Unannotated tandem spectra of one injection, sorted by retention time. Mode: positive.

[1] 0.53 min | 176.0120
strong (>30%): 86.9950 95.0108 104.0162 116.0066
medium (5-30%): 77.0021 83.9773 86.0052 96.0040 107.0020 107.1075 108.0128 120.0030 146.0089
weak (<5%): 77.9824 78.9812

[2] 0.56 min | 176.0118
strong (>30%): 86.0053 95.0107 104.0156 116.0075
medium (5-30%): 76.9920 77.9878 107.0002 125.0132 137.0084 146.0088
weak (<5%): 85.9865 86.9919 94.9861 108.9976

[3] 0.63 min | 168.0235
strong (>30%): 100.0028 101.0042 102.0003 108.0167 133.9918
medium (5-30%): 70.0018 79.0198 81.9944 83.0769 87.0230 90.9990 91.9884 92.9957 100.9809 103.0044 103.9793 109.0153 110.0069 113.0024 119.0007 120.9760 121.9889 137.0140 138.0214 138.9910 152.0027 153.9988 160.9596

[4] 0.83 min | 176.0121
strong (>30%): 86.0051 95.0096 116.0085
medium (5-30%): 86.9961 95.9999 97.0054 104.0164 107.0053 116.9976 125.0062 136.9985
weak (<5%): 77.9901 98.0011 100.9812 117.1183

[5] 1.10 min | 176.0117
strong (>30%): 95.0088 104.0152 116.0071
medium (5-30%): 77.0003 77.9895 86.0044 88.0023 95.9957 96.0119 106.9968 118.9909 125.0132 137.0016 146.0100
weak (<5%): 118.9481 119.9161

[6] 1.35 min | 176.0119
strong (>30%): 95.0089 104.0140 116.0051
medium (5-30%): 76.9986 77.9991 79.0209 85.9813 86.0041 86.9924 94.9853 102.9591 107.0004 116.9681 120.0012 125.0121 146.0096 146.0349
weak (<5%): 95.9980 117.0064 118.0023 126.0115

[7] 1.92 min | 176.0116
strong (>30%): 86.0055 95.0104 104.0152 116.0065
medium (5-30%): 76.9972 77.9897 86.9973 105.0098 106.9983 117.0057 118.0020 146.0063
weak (<5%): 74.9767 125.0106

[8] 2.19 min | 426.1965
strong (>30%): 131.0500 150.0914 189.0556 218.0818 231.1032
medium (5-30%): 91.0575 103.0478 107.0452 132.0535 145.0617 149.1333 151.0999 155.0896 159.0438 161.0517 175.0420 175.0619 185.0642 195.0853 198.0648 201.0609 203.0292 203.0682 228.0867 259.1005 295.0974 354.1338 408.1776 409.1825
weak (<5%): 135.0720 146.0311 205.2039 229.0793 252.0816 280.0972 300.1382

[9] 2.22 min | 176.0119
strong (>30%): 86.0041 95.0091
medium (5-30%): 76.9968 78.0024 86.9924 96.0101 98.9864 104.0128 107.0005 116.0063 125.0087 136.9565
weak (<5%): 94.8631

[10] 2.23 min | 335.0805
strong (>30%): 163.0390 167.0359 261.0775
medium (5-30%): 79.0198 83.0154 93.0720 95.0102 105.0420 107.0496 111.0436 129.0791 132.0576 133.0302 135.0468 139.0395 153.0181 153.0582 159.0864 164.0437 187.0800 197.0593 198.0827 200.0424 209.0471 215.0705 219.0285 223.0929 228.0450 243.0670 245.0259 271.0719 288.0628 289.0725 290.0646 317.0656
weak (<5%): 117.0699

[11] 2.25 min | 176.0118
strong (>30%): 95.0098
medium (5-30%): 76.9996 77.9889 86.0038 86.9952 89.9903 103.9981 104.0139 107.0015 107.9921 116.0066 146.0099
weak (<5%): 78.9968 79.0131 94.9162 94.9689

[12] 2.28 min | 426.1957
strong (>30%): 131.0498 150.0922 189.0538 231.1056
medium (5-30%): 132.0525 135.0699 151.0963 190.0575 203.0338 203.0725 218.0817 408.1887
weak (<5%): 103.0541 119.0476 136.0753 168.1046 201.0522 259.0962

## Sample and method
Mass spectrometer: Maxis II HD Bruker q-TOF
Run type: standard
Project: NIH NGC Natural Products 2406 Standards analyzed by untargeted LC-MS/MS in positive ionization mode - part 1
